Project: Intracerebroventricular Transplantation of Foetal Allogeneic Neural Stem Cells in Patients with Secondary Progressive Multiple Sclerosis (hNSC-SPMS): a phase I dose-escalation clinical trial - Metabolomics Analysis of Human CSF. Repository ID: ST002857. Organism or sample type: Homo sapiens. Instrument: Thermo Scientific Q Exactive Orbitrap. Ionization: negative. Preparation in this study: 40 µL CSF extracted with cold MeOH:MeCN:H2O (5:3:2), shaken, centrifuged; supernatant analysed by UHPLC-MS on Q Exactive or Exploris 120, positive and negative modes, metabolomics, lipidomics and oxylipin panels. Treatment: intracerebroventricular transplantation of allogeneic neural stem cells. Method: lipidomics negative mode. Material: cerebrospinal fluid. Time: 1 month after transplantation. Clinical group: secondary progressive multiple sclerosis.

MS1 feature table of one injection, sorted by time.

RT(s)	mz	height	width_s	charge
178	857.0929	5.6e4	3	-
179	533.1553	8.7e4	5	1
179	657.1198	8.6e4	7	-
179	613.0759	7.4e4	4	-
179	824.1140	6.0e4	8	-
179	201.9361	4.0e4	3	-
179	339.3268	3.9e4	4	-
179	656.0686	6.9e4	9	-
179	614.0768	6.8e4	4	-
179	425.2766	6.1e4	4	-
179	151.0867	4.4e4	44	-
179	212.1289	4.0e4	46	-
180	895.4047	4.9e4	3	-
180	1210.2462	3.1e4	5	-
180	305.1975	2.4e4	3	-
180	641.1071	6.8e4	10	-
180	642.1077	5.1e4	6	-
180	713.0542	4.5e4	10	-
181	571.1118	9.5e4	7	1
181	519.8535	7.0e4	3	-
181	181.0976	6.5e4	45	-
181	806.1042	6.3e4	19	1
181	221.1293	4.5e4	34	-
181	248.1406	2.9e4	37	-
181	505.1062	5.5e4	8	-
181	1207.2556	4.7e4	7	-
181	317.0187	4.3e4	6	-
181	376.0424	4.2e4	7	-
181	224.1404	2.9e4	18	-
181	228.1239	2.4e4	4	-
182	1149.2747	1.1e5	3	1
182	539.0928	1.0e5	6	1
182	589.0700	9.8e4	6	1
182	771.1161	9.7e4	9	1
182	453.0378	8.7e4	7	-
182	1147.2762	8.5e4	5	1
182	232.9242	7.9e4	8	-
182	389.0585	7.8e4	5	-
182	389.0944	7.6e4	6	1
182	223.1449	7.0e4	37	-
182	703.1440	5.4e4	6	-
182	884.1134	4.9e4	7	1
182	243.0534	4.4e4	8	-
182	431.0168	3.9e4	3	-
182	170.0815	2.6e4	52	-
182	710.1653	8.5e4	4	-
182	305.9638	8.5e4	6	-
182	415.0926	7.9e4	9	-
182	657.1403	7.6e4	5	1
182	520.8373	7.2e4	6	-
182	699.1482	7.0e4	6	-
182	306.9613	5.7e4	9	-
182	524.3256	5.2e4	5	-
182	694.1250	5.0e4	5	-
182	149.1980	4.9e4	6	-
182	681.1506	4.8e4	6	-
182	704.1441	4.2e4	4	-
182	1356.2799	4.0e4	4	-
182	1266.2287	3.5e4	4	-
182	1434.2557	3.4e4	3	-
182	433.0119	3.2e4	4	-
182	313.6571	3.0e4	6	-
182	643.1064	2.7e4	7	-
183	693.1237	5.9e4	3	-
183	725.1262	5.6e4	8	1
183	717.1054	5.4e4	6	1
183	168.0363	5.3e4	7	-
183	1358.2748	4.9e4	5	-
183	641.0149	4.6e4	8	-
183	211.0634	4.5e4	5	-
183	193.0351	4.5e4	2	-
183	236.1403	3.6e4	38	-
183	180.1023	3.3e4	44	-
183	732.1188	3.1e4	8	-
183	728.0734	2.6e4	2	-
184	491.9985	8.3e4	10	-
184	492.9954	6.1e4	8	-
184	698.1660	6.0e4	6	-
184	1208.2500	5.7e4	7	1
184	757.1334	5.7e4	4	-
184	397.3321	4.3e4	7	-
184	563.1304	3.7e4	7	-
184	225.0614	2.7e4	2	-
184	1344.2091	7.1e4	2	1
184	833.0833	5.1e4	3	-
184	565.0166	4.2e4	13	-
184	297.2799	3.6e4	6	-
184	741.1180	2.0e4	3	-
185	831.0836	6.8e4	4	-
185	756.1344	6.7e4	7	-
185	686.1730	5.7e4	3	-
185	615.1611	3.4e4	4	-
185	242.0607	3.4e4	3	-
186	449.0613	5.4e4	4	-
186	460.0780	3.1e4	6	-
186	139.0866	3.0e4	57	-
186	729.0872	2.5e4	6	-
186	265.1559	2.0e4	12	-
186	222.6836	5.9e4	10	-
186	411.3483	2.5e4	4	-
